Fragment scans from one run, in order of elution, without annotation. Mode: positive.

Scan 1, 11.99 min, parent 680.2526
243.098;0.03
283.262;0.09
337.105;0.38
338.111;0.10
365.135;1.00
366.137;0.24
367.141;0.03
383.312;0.07
395.259;0.06
396.258;0.04
397.265;0.07
409.333;0.05
577.519;0.05

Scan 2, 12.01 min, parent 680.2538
283.263;0.03
337.105;0.41
338.107;0.10
365.135;1.00
366.137;0.15
383.315;0.05
395.254;0.10
397.281;0.03

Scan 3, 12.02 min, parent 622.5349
118.127;0.56
127.110;0.54
139.075;0.56
158.963;0.60
159.117;0.78
171.123;0.48
203.175;0.56
213.128;0.70
217.164;0.70
225.166;0.49
227.196;0.86
235.164;0.50
277.118;0.51
295.269;0.58
303.234;0.51
329.202;0.48
339.206;0.53
343.230;0.79
365.138;1.00
368.229;0.62
396.367;0.50
622.541;0.91

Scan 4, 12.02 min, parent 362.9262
105.033;0.91
106.032;0.11
109.098;0.08
117.068;0.09
135.042;0.05
158.972;0.14
163.076;1.00
164.075;0.12
165.081;0.14
183.098;0.07
226.947;0.08
227.947;0.06
238.109;0.08
243.097;0.23
259.153;0.07
278.133;0.06
345.247;0.07
359.703;0.07

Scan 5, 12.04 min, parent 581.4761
93.071;0.14
105.066;0.08
114.054;0.12
133.101;0.08
136.112;0.08
163.119;0.07
165.093;0.13
173.138;0.07
241.135;0.06
250.251;0.11
262.249;0.15
263.257;0.08
282.280;0.15
282.313;0.07
285.143;0.10
317.184;0.11
323.186;0.07
353.268;0.07
365.137;0.08
563.151;0.11
579.499;0.12
581.476;1.00

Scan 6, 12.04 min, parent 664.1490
157.121;0.16
175.133;0.34
209.115;0.13
223.129;0.19
245.149;0.15
267.159;0.19
291.217;0.26
311.291;0.32
312.298;0.41
327.224;0.17
349.251;0.13
363.246;0.25
383.308;0.14
434.796;0.13
445.275;0.16
447.300;0.15
496.825;0.17
505.333;0.21
563.374;0.19
621.416;0.15
661.534;1.00
662.542;0.74

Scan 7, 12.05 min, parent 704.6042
297.293;0.03
309.276;0.19
311.295;0.30
312.297;0.05
339.299;0.03
365.133;1.00
366.136;0.09
687.520;0.03
701.525;0.03
702.524;0.03
702.570;0.03

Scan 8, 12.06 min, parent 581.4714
105.068;0.10
141.096;0.07
145.099;0.06
235.163;0.07
248.241;0.06
255.288;0.06
262.251;0.26
263.957;0.06
280.260;0.06
282.271;0.07
282.313;0.06
285.272;0.07
301.173;0.15
327.185;0.06
365.140;0.06
371.223;0.07
399.270;0.06
437.204;0.07
492.540;0.11
513.430;0.07
579.493;0.09
581.474;1.00

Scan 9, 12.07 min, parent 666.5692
117.092;0.42
173.116;0.24
175.129;0.41
186.125;0.27
215.143;0.50
233.173;0.28
325.199;0.48
365.137;0.43
389.249;0.24
409.270;0.24
438.284;0.35
447.289;0.28
505.332;0.22
511.413;0.41
512.404;0.23
563.382;0.30
602.513;0.24
619.400;0.24
621.422;0.34
663.448;0.24
663.551;0.26
666.568;1.00

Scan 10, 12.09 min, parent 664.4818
125.095;0.20
157.121;0.27
175.130;0.28
185.113;0.19
205.119;0.18
226.947;0.30
227.180;0.19
233.173;0.39
244.167;0.20
267.158;0.27
309.281;0.20
312.293;0.32
325.205;0.23
438.290;0.19
439.360;0.17
505.330;0.34
511.406;0.46
512.413;0.20
564.395;0.17
621.418;0.29
661.528;1.00
662.549;0.40

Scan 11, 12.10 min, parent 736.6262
107.088;0.08
123.119;0.07
133.107;0.07
184.066;0.07
195.142;0.07
215.167;0.07
244.086;0.07
255.231;1.00
256.231;0.23
257.240;0.08
351.222;0.08
421.303;0.08
424.362;0.08
431.371;0.09
451.279;0.22
452.279;0.07
453.293;0.63
733.569;0.17
733.614;0.17
734.556;0.08
734.632;0.12
736.626;0.12

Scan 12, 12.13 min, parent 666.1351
117.090;0.55
119.087;0.28
175.131;1.00
186.127;0.79
215.163;0.30
233.174;0.78
273.185;0.34
291.216;0.36
313.196;0.31
361.237;0.31
365.131;0.34
389.255;0.47
390.249;0.31
447.292;0.67
466.302;0.45
467.808;0.31
495.838;0.41
503.323;0.34
505.337;0.89
511.416;0.73
563.378;0.39
662.523;0.40

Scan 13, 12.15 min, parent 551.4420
77.037;0.07
95.049;0.06
99.047;0.11
109.063;0.11
121.096;0.08
135.117;0.07
149.130;0.07
151.068;0.06
153.089;0.07
215.174;0.08
273.178;0.07
295.201;1.00
296.209;0.15
297.206;0.09
337.093;0.07
426.060;0.06
488.474;0.07
498.351;0.06
529.345;0.06
548.367;0.06
548.422;0.06
551.446;0.51

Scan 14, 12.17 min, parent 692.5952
109.061;0.14
123.086;0.10
137.095;0.12
141.088;0.10
152.118;0.11
159.110;0.10
175.111;0.17
179.106;0.11
239.164;0.10
255.230;1.00
256.233;0.19
256.276;0.10
281.172;0.09
345.195;0.10
383.234;0.15
411.261;0.12
435.284;0.09
437.331;0.11
439.305;0.11
454.965;0.09
689.561;0.32
690.598;0.11

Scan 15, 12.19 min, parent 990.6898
115.075;0.20
157.118;0.28
175.128;0.30
215.159;0.31
233.173;0.59
244.166;0.18
273.184;0.23
563.383;0.17
621.411;0.23
737.501;0.17
738.494;0.24
795.544;0.17
796.540;0.25
853.597;0.17
986.701;0.16
987.210;0.40
987.714;1.00
988.216;0.61
988.689;0.31
988.778;0.19
989.184;0.21
990.704;0.86

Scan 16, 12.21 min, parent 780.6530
153.091;0.05
184.069;0.03
255.231;1.00
256.235;0.28
281.250;0.03
299.249;0.05
317.255;0.04
339.326;0.04
353.236;0.03
368.221;0.04
713.570;0.04
714.590;0.04
744.600;0.04
776.613;0.05

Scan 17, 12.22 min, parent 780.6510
127.149;0.03
139.118;0.04
148.085;0.03
165.126;0.04
177.140;0.03
183.209;0.06
205.194;0.04
255.231;1.00
256.234;0.32
276.945;0.03
287.279;0.04
299.250;0.06
327.111;0.03
339.324;0.03
403.208;0.04
415.339;0.03
439.322;0.03
471.306;0.04
497.344;0.05
713.564;0.09
777.604;0.04
780.651;0.20

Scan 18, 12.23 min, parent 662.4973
115.074;0.22
117.090;0.86
157.120;0.53
166.126;0.21
175.133;0.60
215.143;0.38
233.175;1.00
251.183;0.29
291.214;0.25
309.278;0.30
311.293;0.88
312.299;0.21
380.245;0.32
389.246;0.41
447.291;0.59
448.294;0.21
505.331;0.70
506.338;0.22
563.379;0.60
621.409;0.50
622.416;0.24
659.516;0.20

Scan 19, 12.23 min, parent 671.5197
119.083;0.06
243.125;0.08
263.127;0.09
360.236;0.08
361.235;0.17
367.363;0.07
369.236;0.08
371.219;0.09
386.231;0.09
387.249;1.00
388.252;0.15
511.402;0.06
602.512;0.16
603.513;0.15
667.449;0.18
667.786;0.28
668.115;0.55
668.456;0.35
669.113;0.13
669.490;0.07
669.588;0.08
671.520;0.62

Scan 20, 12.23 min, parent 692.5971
113.134;0.08
161.135;0.07
171.113;0.08
185.132;0.11
201.158;0.07
255.230;1.00
256.235;0.15
283.268;0.10
309.276;0.07
318.166;0.07
325.214;0.08
346.227;0.07
383.222;0.09
435.285;0.08
537.438;0.07
667.454;0.24
668.142;0.16
668.464;0.10
689.527;0.13
689.582;0.07
690.535;0.11
690.571;0.10

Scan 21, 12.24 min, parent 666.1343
115.074;0.24
117.091;0.84
157.119;0.48
175.131;0.71
186.124;0.60
233.174;0.91
291.217;0.34
365.134;0.31
389.251;0.79
390.255;0.24
409.268;0.25
438.283;0.25
445.275;0.24
447.290;0.87
448.293;0.34
496.328;0.25
505.334;0.85
506.335;0.32
561.355;0.26
563.374;1.00
621.420;0.82
622.421;0.30

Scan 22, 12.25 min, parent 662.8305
87.045;0.19
115.075;0.27
117.092;1.00
157.123;0.45
175.132;0.86
186.125;0.32
215.146;0.32
233.175;0.57
273.186;0.17
291.214;0.31
311.294;0.51
371.236;0.28
389.250;0.49
425.307;0.24
438.288;0.20
447.292;0.91
448.296;0.21
503.320;0.20
505.333;0.69
563.378;0.41
619.404;0.18
621.418;0.66

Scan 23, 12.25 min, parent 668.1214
117.090;0.57
175.133;0.29
186.119;0.32
233.172;0.33
313.196;0.27
351.227;0.30
380.243;0.45
389.247;0.66
409.269;0.31
429.281;0.29
438.284;0.46
447.294;0.53
467.307;0.38
505.334;0.56
525.349;0.27
563.371;0.33
602.507;0.38
621.414;0.59
622.421;0.53
665.565;0.89
666.576;0.27
668.126;1.00

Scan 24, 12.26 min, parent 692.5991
117.091;0.05
125.058;0.04
139.108;0.04
142.948;0.05
217.117;0.05
233.144;0.08
255.230;1.00
256.235;0.18
283.267;0.12
326.228;0.05
331.256;0.05
361.265;0.06
405.303;0.05
409.265;0.05
420.889;0.04
435.286;0.07
437.342;0.07
667.788;0.14
668.121;0.08
688.587;0.05
689.533;0.13
690.670;0.05

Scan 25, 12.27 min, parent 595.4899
93.100;0.06
133.100;0.05
175.117;0.08
179.142;0.06
217.150;0.04
229.184;0.05
232.908;0.04
268.735;0.04
283.125;0.05
283.266;0.05
284.259;0.05
285.181;0.09
308.168;0.05
310.306;0.07
311.195;0.05
311.319;0.05
313.203;0.13
337.215;0.05
365.133;0.05
538.581;0.05
593.535;0.06
595.489;1.00

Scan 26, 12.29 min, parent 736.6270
123.117;0.03
125.096;0.05
161.118;0.04
177.107;0.04
179.133;0.04
205.136;0.03
226.949;0.03
255.231;1.00
255.274;0.03
256.231;0.29
284.271;0.03
309.275;0.04
313.271;0.05
323.304;0.04
339.326;0.05
453.296;0.11
454.294;0.05
481.334;0.05
572.503;0.03
733.577;0.05
733.624;0.06
736.622;0.06

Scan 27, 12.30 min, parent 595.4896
87.972;0.04
110.104;0.05
113.131;0.04
143.082;0.04
145.102;0.07
159.124;0.05
163.107;0.04
164.916;0.04
171.151;0.05
203.194;0.05
221.150;0.04
232.909;0.04
268.294;0.05
275.197;0.04
310.305;0.06
311.206;0.06
311.306;0.06
313.210;0.10
337.105;0.11
366.138;0.04
592.486;0.06
595.485;1.00

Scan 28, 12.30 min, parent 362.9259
90.975;0.19
105.035;0.56
117.091;0.06
125.107;0.05
158.959;0.06
163.075;1.00
164.077;0.14
164.112;0.09
165.074;0.06
168.014;0.04
169.124;0.05
226.950;0.10
243.096;0.31
249.152;0.06
262.107;0.06
303.123;0.07
319.196;0.05
345.124;0.04
360.360;0.05
361.240;0.11

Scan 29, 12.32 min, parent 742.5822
133.084;0.33
147.117;0.63
149.130;0.35
152.114;0.28
173.124;0.34
177.123;0.29
201.164;0.28
217.120;0.37
255.228;1.00
258.202;0.36
261.174;0.31
307.267;0.55
353.344;0.35
461.902;0.42
571.408;0.29
690.632;0.32
738.582;0.31
739.490;0.33
739.539;0.72
739.610;0.61
740.506;0.32
740.575;0.79

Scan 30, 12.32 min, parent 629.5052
133.103;0.10
158.973;0.10
217.125;0.14
217.174;0.09
254.283;0.10
273.253;0.09
285.008;0.14
314.214;0.09
315.164;0.14
317.169;0.20
319.190;0.20
343.221;0.26
345.240;1.00
346.243;0.17
371.255;0.12
471.377;0.18
473.384;0.11
474.400;0.08
626.397;0.09
627.440;0.10
627.490;0.12
629.509;0.69

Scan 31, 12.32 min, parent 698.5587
132.090;0.12
133.100;0.10
187.022;0.12
191.126;0.11
201.164;0.13
215.019;0.11
243.129;0.11
283.262;0.11
289.104;0.13
302.226;0.11
350.261;0.10
383.211;0.12
387.247;0.37
401.221;0.13
412.250;0.16
413.306;0.17
441.300;0.18
628.451;0.11
695.516;0.21
695.546;0.23
696.534;0.37
698.561;1.00

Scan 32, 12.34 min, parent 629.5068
124.093;0.05
144.090;0.05
147.101;0.05
149.124;0.07
175.148;0.08
195.118;0.05
226.951;0.09
249.155;0.07
275.168;0.05
305.213;0.05
315.186;0.05
317.169;0.19
319.188;0.12
337.108;0.05
345.239;1.00
346.240;0.17
355.074;0.12
586.478;0.05
626.515;0.05
627.484;0.08
627.529;0.05
629.510;0.37

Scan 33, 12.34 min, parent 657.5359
115.074;0.14
137.103;0.13
263.162;0.12
284.266;0.12
309.277;0.15
311.294;0.41
312.301;0.13
343.221;0.32
345.235;0.88
369.237;0.32
371.250;0.14
373.239;0.17
383.308;0.16
389.244;0.17
447.290;0.20
496.335;0.12
551.507;0.12
563.384;0.19
654.540;0.36
655.511;0.32
655.549;0.33
657.535;1.00

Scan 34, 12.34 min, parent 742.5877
142.171;0.09
157.099;0.08
177.110;0.08
179.147;0.08
184.074;0.16
189.173;0.08
226.950;0.31
227.178;0.07
283.080;0.10
303.194;0.08
307.271;0.14
316.297;0.08
337.100;0.08
403.205;0.08
431.314;0.10
431.811;0.07
455.314;0.13
670.441;0.09
675.479;0.08
703.468;0.07
739.548;0.13
742.587;1.00

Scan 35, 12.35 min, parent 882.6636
95.085;0.10
127.129;0.10
155.099;0.12
164.917;0.10
177.164;0.12
215.177;0.16
255.230;0.14
283.157;0.10
283.255;0.15
524.882;0.13
525.341;0.12
567.435;0.12
569.438;0.16
593.482;0.10
688.516;0.10
749.704;0.10
836.919;0.10
879.691;0.43
880.292;0.19
880.612;0.15
880.682;0.12
882.666;1.00

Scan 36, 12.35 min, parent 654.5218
233.169;0.04
337.104;1.00
338.108;0.37
339.110;0.03
343.194;0.07
343.229;0.03
345.243;0.11
369.240;0.22
370.243;0.06
371.243;0.05
652.523;0.04
654.524;0.11

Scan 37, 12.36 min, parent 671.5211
119.083;0.04
243.127;0.05
264.134;0.03
273.178;0.03
301.174;0.08
359.223;0.03
365.129;0.05
387.249;1.00
388.250;0.19
555.436;0.07
556.445;0.03
597.443;0.04
667.472;0.06
667.785;0.31
668.124;0.18
668.451;0.25
668.787;0.09
669.123;0.04
669.463;0.04
669.501;0.04
669.549;0.06
671.523;0.45

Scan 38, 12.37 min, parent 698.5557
99.074;0.09
111.097;0.10
137.138;0.08
169.019;0.10
215.012;0.12
217.124;0.10
226.950;0.11
239.099;0.09
245.226;0.09
307.262;0.14
401.237;0.11
411.246;0.12
413.301;0.14
416.304;0.09
569.446;0.09
660.621;0.08
695.232;0.10
695.365;0.16
695.540;0.13
696.520;0.11
696.557;0.14
698.559;1.00

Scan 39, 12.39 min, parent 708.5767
141.095;0.03
145.100;0.04
177.108;0.03
183.114;0.04
243.102;0.03
251.168;0.04
311.298;0.03
323.308;0.03
337.104;0.04
361.238;0.12
365.136;1.00
366.138;0.20
409.266;0.03
410.334;0.04
570.717;0.03
639.494;0.05
640.508;0.04
706.587;0.06

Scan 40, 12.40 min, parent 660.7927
115.075;0.38
117.090;0.90
157.122;0.33
175.129;0.89
195.147;0.24
215.148;0.49
231.157;0.20
233.172;1.00
273.195;0.21
291.217;0.30
309.276;0.38
311.292;0.68
343.225;0.23
389.247;0.26
407.297;0.21
425.309;0.30
447.293;0.63
505.333;0.56
563.375;0.73
564.370;0.28
621.410;0.59
658.542;0.39

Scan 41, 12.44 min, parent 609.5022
96.087;0.17
97.067;0.10
105.068;0.16
107.086;0.09
149.013;0.08
207.135;0.11
226.949;0.18
255.232;0.08
283.259;0.17
284.266;0.09
323.061;0.10
325.217;0.17
325.350;0.08
327.193;0.15
327.220;0.08
329.214;0.10
337.099;0.23
355.062;0.10
408.680;0.09
551.440;0.14
607.492;0.18
609.505;1.00

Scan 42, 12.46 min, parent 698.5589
109.127;0.04
121.099;0.08
131.065;0.05
153.091;0.04
226.947;0.05
245.230;0.04
256.233;0.05
287.158;0.04
339.283;0.06
365.120;0.04
387.208;0.04
387.252;0.15
403.248;0.04
413.266;0.04
560.507;0.08
561.507;0.07
582.869;0.04
627.436;0.05
695.540;0.11
696.488;0.05
696.539;0.07
698.560;1.00

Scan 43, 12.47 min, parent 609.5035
90.976;0.08
133.102;0.13
141.087;0.08
184.106;0.07
225.039;0.07
239.087;0.07
241.169;0.08
257.242;0.07
277.181;0.07
284.074;0.09
299.163;0.09
311.192;0.06
325.202;0.07
326.215;0.10
328.241;0.06
337.112;0.09
356.072;0.13
374.071;0.06
545.451;0.06
607.415;0.09
607.453;0.08
609.500;1.00

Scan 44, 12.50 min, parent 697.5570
109.102;0.03
255.231;0.09
283.265;0.04
284.250;0.03
307.259;0.11
315.151;0.04
380.231;0.03
384.223;0.04
387.245;0.03
411.246;0.05
412.254;0.04
413.273;0.03
413.304;0.04
414.278;0.03
441.290;0.05
560.504;0.15
561.498;0.04
680.684;0.03
693.580;0.04
694.529;0.05
695.520;0.10
697.557;1.00

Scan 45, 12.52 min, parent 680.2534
337.104;0.44
338.105;0.08
365.134;1.00
366.136;0.25
395.255;0.03
495.266;0.04
551.334;0.03

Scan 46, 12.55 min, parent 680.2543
337.103;0.38
338.108;0.11
365.135;1.00
366.138;0.22
495.265;0.05
551.324;0.08
552.322;0.03

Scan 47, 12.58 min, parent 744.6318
89.060;0.08
109.102;0.07
154.091;0.06
163.113;0.07
176.119;0.06
177.108;0.06
184.071;0.18
217.112;0.07
226.950;0.05
302.181;0.06
307.262;0.49
311.196;0.06
311.288;0.07
333.205;0.05
335.216;0.05
353.343;0.07
365.125;0.06
403.249;0.20
429.236;0.07
459.308;0.06
741.582;1.00
742.594;0.65

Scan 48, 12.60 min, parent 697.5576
121.096;0.04
133.107;0.06
189.165;0.04
215.186;0.04
255.229;0.16
258.238;0.04
307.266;0.08
308.267;0.05
385.227;0.04
387.247;0.06
409.268;0.06
411.250;0.11
411.280;0.06
413.277;0.04
551.311;0.04
560.493;0.04
651.543;0.05
668.117;0.04
694.509;0.04
695.470;0.06
695.545;0.15
697.557;1.00

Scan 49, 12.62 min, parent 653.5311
255.230;0.03
337.103;1.00
338.106;0.21
367.224;0.04
653.531;0.60

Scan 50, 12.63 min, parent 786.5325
107.088;0.03
124.086;1.00
125.089;0.10
153.131;0.03
184.075;0.10
209.187;0.03
246.226;0.03
307.258;0.15
446.237;0.03
531.417;0.05
671.489;0.03
783.516;0.03
783.570;0.06
783.604;0.06
784.573;0.08

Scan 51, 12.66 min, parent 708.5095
151.110;0.07
337.096;0.04
365.136;0.58
366.140;0.12
367.138;0.04
407.322;0.04
409.329;0.05
439.201;0.13
495.264;0.80
496.272;0.14
497.271;0.04
551.327;1.00
552.331;0.49
553.326;0.06
607.389;0.99
608.391;0.42
609.391;0.08
663.451;0.69
664.457;0.37
665.457;0.08
705.575;0.11
706.555;0.04

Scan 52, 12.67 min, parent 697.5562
90.977;0.06
100.113;0.04
147.077;0.04
153.088;0.04
158.960;0.05
164.077;0.04
216.933;0.04
230.937;0.04
255.230;0.06
256.234;0.09
282.281;0.04
307.261;0.13
327.200;0.04
351.216;0.04
387.250;0.05
389.236;0.05
413.304;0.08
627.432;0.06
679.642;0.04
694.549;0.05
695.537;0.15
697.558;1.00

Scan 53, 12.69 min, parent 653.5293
283.262;0.04
337.103;1.00
338.108;0.22
339.109;0.06
653.534;0.43

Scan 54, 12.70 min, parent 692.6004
125.099;0.04
133.096;0.04
157.120;0.04
159.114;0.04
237.157;0.04
241.219;0.04
255.231;1.00
256.234;0.14
257.208;0.04
257.234;0.11
273.261;0.04
288.181;0.04
308.263;0.04
379.146;0.04
411.286;0.05
437.306;0.05
447.304;0.06
487.389;0.04
569.320;0.04
627.433;0.04
689.557;0.07
690.558;0.06

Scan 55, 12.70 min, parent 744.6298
112.076;0.09
125.095;0.09
145.100;0.11
159.121;0.13
167.109;0.11
184.076;0.41
223.128;0.14
241.199;0.10
281.133;0.09
307.260;1.00
307.363;0.09
308.261;0.27
351.214;0.11
363.184;0.08
428.293;0.10
431.272;0.10
456.312;0.08
487.407;0.10
673.556;0.09
740.618;0.16
741.571;0.15
742.564;0.13

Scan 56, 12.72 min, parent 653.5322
307.263;0.05
317.173;0.04
337.104;1.00
338.108;0.16
339.109;0.04
653.532;0.45

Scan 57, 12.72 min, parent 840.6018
157.121;0.13
175.086;0.07
175.132;0.15
177.111;0.10
178.102;0.08
217.193;0.07
227.171;0.07
233.175;0.22
291.218;0.13
305.882;0.07
389.252;0.07
430.913;0.08
438.786;0.08
447.295;0.12
525.351;0.10
611.400;0.09
641.920;0.09
706.646;0.15
707.640;0.08
837.609;0.24
837.642;0.29
838.639;1.00

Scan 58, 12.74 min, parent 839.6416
99.080;0.12
117.090;0.15
157.125;0.19
159.135;0.12
177.122;0.14
233.176;0.20
235.149;0.13
291.212;0.13
325.221;0.11
389.246;0.11
407.309;0.17
501.398;0.11
505.334;0.20
674.487;0.12
680.472;0.12
680.612;0.16
795.539;0.17
835.604;0.11
835.720;0.11
837.636;0.41
837.679;0.27
839.641;1.00

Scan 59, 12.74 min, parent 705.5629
91.053;0.04
109.064;0.04
173.139;0.04
226.946;0.04
267.151;0.04
283.259;0.04
311.288;0.11
365.135;1.00
366.137;0.20
391.236;0.03
495.264;0.16
496.267;0.05
551.330;0.25
552.327;0.08
607.393;0.27
608.406;0.04
663.459;0.24
664.444;0.06
665.935;0.03
686.439;0.03
703.562;0.08
705.566;0.27

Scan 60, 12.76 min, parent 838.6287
115.074;0.10
117.092;0.32
157.123;0.17
175.135;0.17
226.951;0.20
233.179;0.14
269.250;0.15
270.249;0.08
283.258;0.10
291.217;0.09
349.247;0.08
371.239;0.09
430.901;0.11
447.295;0.09
496.330;0.18
553.359;0.09
612.912;0.08
679.440;0.08
737.486;0.08
836.608;0.10
836.709;0.08
838.639;1.00

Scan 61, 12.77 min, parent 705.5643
141.089;0.05
155.015;0.04
184.073;0.03
226.954;0.06
258.015;0.03
261.157;0.03
339.287;0.06
365.135;1.00
366.136;0.23
407.323;0.04
409.321;0.04
495.259;0.07
496.274;0.03
551.327;0.13
607.395;0.18
608.406;0.04
663.442;0.08
664.459;0.05
685.428;0.05
686.755;0.03
702.539;0.07
705.560;0.37

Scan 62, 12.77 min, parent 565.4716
133.108;0.05
156.943;0.07
158.963;0.14
226.949;0.07
260.003;0.09
264.274;0.04
282.273;0.04
283.256;0.05
284.265;0.04
295.205;0.05
297.100;0.06
299.298;0.06
309.291;0.07
337.104;0.19
363.141;0.07
563.359;0.09
565.478;1.00

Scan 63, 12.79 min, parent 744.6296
90.979;0.09
100.109;0.08
137.130;0.10
179.174;0.09
199.151;0.13
232.875;0.10
255.235;0.10
263.163;0.08
287.233;0.08
289.257;0.08
307.262;1.00
308.261;0.11
349.275;0.08
369.230;0.08
429.263;0.08
445.255;0.08
465.382;0.08
468.313;0.12
726.669;0.08
741.519;0.09
741.583;0.33
742.590;0.12

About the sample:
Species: Homo sapiens
Acquired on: maXis
Study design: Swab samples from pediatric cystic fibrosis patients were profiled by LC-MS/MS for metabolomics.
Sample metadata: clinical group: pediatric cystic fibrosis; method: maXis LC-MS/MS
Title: Pediatric CF samples
